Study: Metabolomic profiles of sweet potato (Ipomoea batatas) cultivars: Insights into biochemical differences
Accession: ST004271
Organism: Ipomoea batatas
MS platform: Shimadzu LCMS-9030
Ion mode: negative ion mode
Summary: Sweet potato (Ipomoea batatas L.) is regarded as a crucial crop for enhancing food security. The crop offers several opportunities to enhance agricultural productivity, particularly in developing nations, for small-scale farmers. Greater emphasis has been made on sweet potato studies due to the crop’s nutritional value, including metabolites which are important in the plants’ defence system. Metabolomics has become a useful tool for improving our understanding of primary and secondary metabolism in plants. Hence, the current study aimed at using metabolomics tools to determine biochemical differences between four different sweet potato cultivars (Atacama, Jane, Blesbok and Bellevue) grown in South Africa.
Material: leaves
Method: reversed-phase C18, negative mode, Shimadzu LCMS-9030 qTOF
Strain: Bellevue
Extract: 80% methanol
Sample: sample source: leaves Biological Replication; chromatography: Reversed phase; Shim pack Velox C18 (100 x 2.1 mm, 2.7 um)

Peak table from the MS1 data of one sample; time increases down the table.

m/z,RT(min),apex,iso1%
572.2421,4.26,1.2e3,-
895.1421,4.26,1.1e3,-
299.0574,4.26,1.0e3,-
409.2376,4.26,1.5e3,-
935.2647,4.26,1.5e3,50
469.1689,4.27,3.9e3,28
919.2000,4.27,2.5e3,60
969.1836,4.27,1.2e3,-
507.2081,4.27,1.1e3,-
907.2000,4.27,1.0e3,-
455.1604,4.27,1.9e3,-
986.2001,4.27,1.8e3,37
505.3851,4.27,1.4e3,-
953.1841,4.27,1.2e3,-
897.1950,4.27,1.0e3,-
827.0225,4.28,1.0e3,-
961.1873,4.28,9.4e2,-
941.1830,4.28,3.5e3,47
381.0129,4.28,2.0e3,-
314.9721,4.28,1.7e3,-
811.0279,4.28,1.5e3,46
408.9334,4.28,1.8e3,-
409.6313,4.28,1.7e3,-
410.2553,4.29,2.2e3,-
345.0135,4.29,1.2e3,-
410.3757,4.29,2.7e3,52
654.1236,4.29,1.3e3,-
743.2266,4.29,1.1e3,-
895.2721,4.29,9.4e2,-
409.6818,4.29,3.1e3,-
410.7162,4.29,1.6e3,-
410.1609,4.30,3.3e3,93
409.6149,4.30,3.0e3,116
409.9219,4.30,3.0e3,-
565.1975,4.30,3.0e3,32
314.9757,4.30,2.5e3,-
411.3305,4.30,1.4e3,-
563.1821,4.30,1.3e3,-
432.0097,4.30,1.3e3,-
764.1246,4.30,1.2e3,-
409.3242,4.30,3.5e3,-
410.3998,4.30,2.9e3,-
411.2568,4.30,1.2e3,80
409.5518,4.31,3.9e3,-
409.6397,4.31,3.8e3,-
455.1687,4.31,3.5e3,-
409.5695,4.31,3.2e3,-
409.3758,4.31,3.1e3,-
410.4249,4.31,2.8e3,-
410.3038,4.31,2.4e3,70
410.1816,4.31,2.2e3,54
659.1671,4.31,1.7e3,-
585.2089,4.31,1.7e3,-
410.9381,4.31,1.6e3,76
300.0237,4.31,1.6e3,-
925.3039,4.31,1.5e3,-
407.1803,4.31,1.3e3,-
582.1959,4.31,1.2e3,-
857.0120,4.31,1.2e3,-
411.4918,4.31,9.3e2,-
410.4480,4.31,3.0e3,56
763.1208,4.31,2.7e3,-
409.8963,4.31,2.6e3,100
409.3928,4.31,2.4e3,-
411.7529,4.31,1.4e3,30
925.3283,4.31,1.0e3,-
412.2420,4.31,9.4e2,43
409.7773,4.31,3.3e3,72
330.0706,4.31,3.3e3,-
410.5587,4.31,1.8e3,-
411.4034,4.31,1.7e3,30
411.2339,4.31,1.4e3,-
410.9096,4.31,1.3e3,-
987.3033,4.31,1.1e3,-
759.0825,4.31,1.0e3,-
411.4663,4.31,9.7e2,-
411.5304,4.31,9.2e2,-
409.3494,4.32,3.5e3,-
409.7059,4.32,3.0e3,42
410.4715,4.32,2.4e3,-
409.8781,4.32,2.2e3,-
411.1612,4.32,1.8e3,52
410.6605,4.32,1.3e3,-
411.7848,4.32,1.1e3,-
409.8501,4.32,3.8e3,64
411.3031,4.32,2.1e3,-
410.5875,4.32,1.7e3,-
410.6373,4.32,1.2e3,-
411.1885,4.32,1.1e3,-
603.2707,4.32,1.0e3,-
617.2771,4.32,9.2e2,-
409.4239,4.32,3.5e3,-
410.5260,4.32,2.1e3,-
611.2392,4.32,1.9e3,38
411.1327,4.32,1.7e3,-
411.4426,4.32,1.4e3,-
701.2143,4.32,1.0e3,-
641.2494,4.32,9.6e2,-
410.7481,4.33,1.5e3,-
410.6134,4.33,1.2e3,-
411.3782,4.33,1.2e3,-
945.2533,4.33,2.8e3,57
410.3304,4.33,2.5e3,-
411.7211,4.33,1.3e3,-
975.2668,4.34,1.8e3,46
921.2146,4.34,1.6e3,44
411.6886,4.34,1.1e3,-
647.2861,4.34,1.1e3,-
841.2262,4.34,9.3e2,-
349.0506,4.34,2.6e3,21
900.3142,4.34,2.3e3,48
941.3140,4.34,2.2e3,50
410.8157,4.34,1.9e3,-
743.2580,4.34,1.4e3,53
410.9638,4.34,1.1e3,-
745.2404,4.35,2.2e3,42
939.2980,4.35,9.1e2,-
375.2033,4.35,2.2e3,-
941.1753,4.35,1.8e3,-
330.0085,4.35,9.9e2,-
490.2820,4.36,3.3e3,-
314.9725,4.36,1.8e3,-
511.1833,4.36,1.5e3,-
939.6449,4.36,1.3e3,-
622.2611,4.36,2.1e3,-
603.3036,4.37,9.4e2,-
709.3466,4.37,2.1e3,52
433.2086,4.37,1.4e3,-
947.1349,4.37,1.0e3,-
491.2856,4.37,1.3e3,-
711.2678,4.37,1.1e3,-
434.2168,4.37,9.4e2,-
565.2371,4.38,1.6e3,-
603.2739,4.38,1.5e3,-
621.1574,4.38,1.4e3,-
408.9715,4.38,1.4e3,-
623.2641,4.38,1.3e3,-
447.2244,4.38,2.1e3,-
536.2233,4.38,2.1e3,-
498.9938,4.38,1.3e3,-
485.1997,4.38,1.2e3,-
409.7362,4.38,1.0e3,-
617.2622,4.39,1.5e3,-
669.2796,4.39,1.4e3,-
759.2904,4.39,2.5e3,49
589.3243,4.39,2.3e3,34
621.1702,4.39,2.0e3,-
715.2996,4.39,1.5e3,43
809.3259,4.39,1.4e3,-
409.4463,4.39,1.2e3,-
541.2674,4.39,1.1e3,-
621.1370,4.39,1.0e3,-
763.2602,4.39,1.0e3,-
661.2521,4.40,2.9e3,53
455.2289,4.40,2.5e3,31
400.1831,4.40,2.0e3,-
501.2349,4.40,1.9e3,-
499.2197,4.40,1.6e3,-
576.2658,4.40,1.4e3,-
483.2010,4.40,2.6e3,-
688.2683,4.40,9.7e2,-
395.1391,4.40,3.5e3,-
410.1330,4.41,2.1e3,-
495.2370,4.41,1.9e3,-
328.9923,4.41,2.4e3,-
623.2991,4.41,2.2e3,-
515.2536,4.41,1.7e3,-
989.3148,4.41,1.1e3,48
664.3077,4.41,2.2e3,-
687.2646,4.41,2.1e3,-
453.2204,4.42,2.1e3,-
451.2094,4.42,1.8e3,-
191.0560,4.42,1.7e3,-
535.2578,4.42,1.1e3,-
594.2366,4.42,2.9e3,-
337.1333,4.42,2.7e3,-
481.1397,4.42,1.8e3,-
620.2818,4.42,1.6e3,-
409.1439,4.42,3.0e3,-
531.2823,4.42,1.5e3,-
581.2857,4.42,1.5e3,-
469.2285,4.42,1.3e3,-
370.1727,4.43,1.4e3,-
576.2564,4.43,9.3e2,-
689.2796,4.43,1.1e3,-
407.1387,4.44,2.7e3,-
665.4408,4.44,2.1e3,-
515.2486,4.44,1.7e3,-
757.2744,4.44,1.5e3,-
595.2407,4.44,1.3e3,-
557.1711,4.44,1.1e3,-
567.2586,4.44,2.7e3,35
713.2844,4.44,1.2e3,-
619.2782,4.44,3.6e3,-
425.1293,4.44,9.1e2,-
354.0915,4.45,1.1e3,-
401.0887,4.45,9.8e2,-
505.2295,4.45,9.8e2,-
665.4309,4.45,2.5e3,-
371.1388,4.45,1.9e3,-
